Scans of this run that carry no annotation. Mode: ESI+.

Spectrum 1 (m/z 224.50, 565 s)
peak_mz: 59.049 73.065 93.070 131.107 149.021 155.071 159.070 165.054 173.083 177.057 185.127 205.158 207.162 217.109
Abund: 0.10 1.00 0.09 0.31 0.24 0.10 0.09 0.11 0.09 0.07 0.07 0.25 0.38 0.24

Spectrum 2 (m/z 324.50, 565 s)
peak_mz: 139.037 227.117 228.100 255.110 273.120 274.114 287.143 301.138 305.144 307.090 309.117 315.129 316.134 317.111
Abund: 0.19 0.27 0.17 0.30 0.68 0.24 0.21 0.33 0.16 0.32 0.16 1.00 0.18 0.22

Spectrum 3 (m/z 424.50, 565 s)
peak_mz: 89.060 133.086 177.112 185.117 187.096 195.127 283.178 403.183 407.232 409.182 412.287 413.285 415.267 421.216
Abund: 0.68 1.00 0.54 0.30 0.39 0.28 0.29 0.43 0.29 0.42 0.43 0.32 0.30 0.32

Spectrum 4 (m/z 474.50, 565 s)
peak_mz: 89.060 133.087 177.113 341.018 429.093 430.093 445.124 446.125 447.120 458.794 459.179 459.287 463.192 465.291
Abund: 0.30 0.63 0.38 0.74 0.80 0.33 1.00 0.34 0.25 0.26 0.29 0.31 0.51 0.27

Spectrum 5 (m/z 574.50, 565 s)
peak_mz: 133.085 221.081 545.314 551.244 553.318 554.323 555.301 562.329 564.354 565.262 567.302 569.297 570.304 571.294
Abund: 0.26 0.16 0.21 0.20 0.73 0.18 0.12 0.14 0.20 0.17 0.45 1.00 0.33 0.17

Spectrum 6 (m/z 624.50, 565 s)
peak_mz: 120.080 133.085 166.086 177.110 313.156 497.203 597.860 606.370 610.188 611.238 619.752 619.873 620.254 620.752
Abund: 0.64 0.31 1.00 0.22 0.19 0.24 0.19 0.26 0.18 0.23 0.71 0.24 0.59 0.29

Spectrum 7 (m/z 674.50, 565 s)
peak_mz: 133.086 301.041 633.369 641.888 642.383 650.398 650.900 651.401 652.348 660.867 663.893 671.326 672.409 672.912
Abund: 0.58 0.41 0.46 0.60 1.00 0.86 0.99 0.49 0.35 0.45 0.45 0.59 0.55 0.48

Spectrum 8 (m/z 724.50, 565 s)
peak_mz: 120.081 177.086 324.155 698.789 699.284 699.782 700.285 710.274 710.770 713.341 715.347 717.362 718.261 718.764
Abund: 0.18 0.46 0.21 0.40 1.00 0.78 0.36 0.23 0.20 0.25 0.26 0.52 0.33 0.23

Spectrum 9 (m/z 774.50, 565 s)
peak_mz: 755.333 757.361 758.225 758.362 759.223 761.403 763.468 764.366 765.977 766.231 766.480 768.442 770.229 770.720
Abund: 0.36 0.81 0.34 0.43 0.70 1.00 0.43 0.33 0.37 0.40 0.48 0.45 0.41 0.34

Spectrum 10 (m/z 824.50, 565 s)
peak_mz: 797.490 798.239 800.989 801.376 802.390 803.385 805.411 806.426 807.474 808.468 812.492 818.473 821.512 822.502
Abund: 0.27 0.20 0.22 0.59 0.23 0.22 1.00 0.55 0.38 0.28 0.20 0.23 0.29 0.24

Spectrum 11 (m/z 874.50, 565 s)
peak_mz: 851.468 852.519 853.281 853.531 853.784 854.041 856.520 857.328 857.522 860.050 867.526 868.512 869.523 872.546
Abund: 0.40 0.44 0.52 0.49 0.38 0.25 0.31 0.26 0.24 0.27 0.25 0.56 0.40 1.00

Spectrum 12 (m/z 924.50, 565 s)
peak_mz: 899.550 900.549 906.809 908.823 909.054 912.550 913.542 914.537 916.570 917.534 918.569 919.082 921.534 922.540
Abund: 0.27 0.25 0.28 0.33 0.28 0.94 0.59 0.32 1.00 0.99 0.35 0.24 0.53 0.34

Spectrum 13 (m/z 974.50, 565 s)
peak_mz: 936.323 951.910 952.501 953.496 956.552 957.550 958.559 961.522 962.495 963.563 964.358 965.298 967.472 971.349
Abund: 0.20 0.21 0.22 0.21 1.00 0.50 0.30 0.43 0.20 0.22 0.20 0.25 0.20 0.22

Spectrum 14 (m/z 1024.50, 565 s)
peak_mz: 1000.579 1001.595 1002.610 1005.530 1006.541 1007.265 1009.489 1010.538 1011.575 1011.955 1014.236 1021.302 1021.520 1022.522
Abund: 0.09 0.19 0.13 0.30 0.18 0.08 0.09 0.07 0.11 0.09 0.09 0.07 1.00 0.37

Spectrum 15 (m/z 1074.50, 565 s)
peak_mz: 869.334 926.343 927.344 1045.430 1046.432 1054.286 1055.387 1056.394 1057.396 1062.637 1063.318 1064.001 1064.281 1067.471
Abund: 0.64 0.97 0.50 1.00 0.48 0.49 0.61 0.90 0.49 0.49 0.48 0.47 0.61 0.47

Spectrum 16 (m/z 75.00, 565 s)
peak_mz: 53.003 55.050 59.049 60.043 60.079 61.038 69.044 70.061 72.080 73.062
Abund: 0.06 0.05 1.00 0.17 0.07 0.11 0.17 0.10 0.09 0.07

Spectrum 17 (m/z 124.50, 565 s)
peak_mz: 58.065 59.049 59.072 65.039 70.065 71.052 73.065 77.039 79.053 91.056 114.065 118.087 119.086 121.030
Abund: 0.88 0.21 0.25 0.20 0.24 0.14 0.14 0.13 0.14 0.17 0.14 1.00 0.14 0.19

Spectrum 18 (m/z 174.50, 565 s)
peak_mz: 70.065 73.066 77.039 93.067 120.079 135.041 135.102 149.024 157.097 160.105 162.111 163.038 163.121 169.080
Abund: 0.18 0.20 0.18 0.19 0.21 0.37 0.21 0.63 0.45 0.17 1.00 0.32 0.23 0.20

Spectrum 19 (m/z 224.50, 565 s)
peak_mz: 59.049 73.064 93.069 131.106 149.023 159.065 165.050 177.061 203.140 205.158 207.158 217.108 219.175 220.184
Abund: 0.11 1.00 0.12 0.43 0.34 0.14 0.11 0.11 0.11 0.42 0.30 0.24 0.12 0.23

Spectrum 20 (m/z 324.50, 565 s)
peak_mz: 131.064 139.040 214.100 227.121 255.118 256.103 273.124 274.115 301.141 307.097 309.117 315.137 316.094 316.141
Abund: 0.33 0.23 0.18 0.42 0.49 0.17 0.83 0.36 0.38 0.33 0.28 1.00 0.21 0.23

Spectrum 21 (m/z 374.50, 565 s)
peak_mz: 73.047 149.023 199.926 267.001 273.128 355.071 356.071 357.072 360.127 361.147 362.171 369.142 371.105 371.233
Abund: 0.33 0.83 0.26 0.52 0.32 1.00 0.30 0.24 0.25 0.61 0.31 0.27 0.42 0.28

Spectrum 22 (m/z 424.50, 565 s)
peak_mz: 89.058 133.085 177.111 187.097 195.123 221.083 327.193 409.190 412.282 413.275 415.246 416.223 417.151 421.240
Abund: 0.72 1.00 0.52 0.26 0.23 0.22 0.22 0.31 0.34 0.37 0.38 0.22 0.23 0.37

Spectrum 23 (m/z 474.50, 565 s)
peak_mz: 89.059 133.086 177.112 341.019 429.086 430.091 445.119 446.121 453.208 458.284 459.172 463.182 467.294 469.256
Abund: 0.46 0.71 0.37 0.77 0.65 0.33 1.00 0.45 0.34 0.31 0.28 0.67 0.45 0.30

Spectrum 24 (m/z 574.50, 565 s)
peak_mz: 133.087 177.112 545.319 547.332 553.316 554.323 560.321 562.345 564.363 565.264 567.293 569.296 570.300 571.297
Abund: 0.34 0.17 0.27 0.18 0.82 0.30 0.16 0.32 0.28 0.28 0.36 1.00 0.38 0.17

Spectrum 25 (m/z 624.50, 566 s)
peak_mz: 120.080 133.085 166.085 177.109 497.198 606.371 610.185 611.236 611.352 613.326 619.754 619.872 620.251 620.753
Abund: 0.61 0.36 1.00 0.20 0.24 0.28 0.25 0.33 0.19 0.21 0.68 0.27 0.70 0.28

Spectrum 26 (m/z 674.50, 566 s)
peak_mz: 133.085 177.102 633.377 641.884 642.384 650.400 650.903 651.401 660.862 661.361 663.904 671.323 672.413 672.914
Abund: 0.78 0.78 0.49 0.69 0.82 0.96 1.00 0.70 0.74 0.51 0.62 0.83 0.90 0.74

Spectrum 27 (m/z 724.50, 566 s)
peak_mz: 120.079 177.086 324.154 698.782 699.283 699.778 700.272 704.883 707.315 709.287 710.266 713.343 715.343 717.361
Abund: 0.26 0.66 0.30 0.30 1.00 0.86 0.54 0.26 0.30 0.27 0.43 0.33 0.29 0.42

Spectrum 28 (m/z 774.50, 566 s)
peak_mz: 752.438 753.327 757.345 758.235 759.236 759.355 760.237 761.384 763.236 763.408 765.981 769.724 770.231 770.471
Abund: 0.37 0.38 1.00 0.44 0.42 0.42 0.33 0.70 0.37 0.33 0.36 0.36 0.39 0.33

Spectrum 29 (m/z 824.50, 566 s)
peak_mz: 797.756 801.385 802.380 805.253 805.420 806.430 807.458 808.483 812.472 814.246 814.502 820.744 821.510 824.496
Abund: 0.25 0.63 0.33 0.24 1.00 0.35 0.40 0.26 0.27 0.35 0.24 0.23 0.33 0.57

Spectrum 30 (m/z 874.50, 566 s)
peak_mz: 850.458 851.462 852.515 853.030 853.280 853.534 853.777 854.038 855.502 857.349 863.435 868.509 869.518 872.541
Abund: 0.27 0.51 0.22 0.25 0.55 0.53 0.27 0.20 0.28 0.23 0.21 0.73 0.33 1.00

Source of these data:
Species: Homo sapiens
Acquired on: TripleTOF 5600+
Material: serum
Method: SWATH positive mode
Clinical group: NASH with hepatocellular carcinoma
Project: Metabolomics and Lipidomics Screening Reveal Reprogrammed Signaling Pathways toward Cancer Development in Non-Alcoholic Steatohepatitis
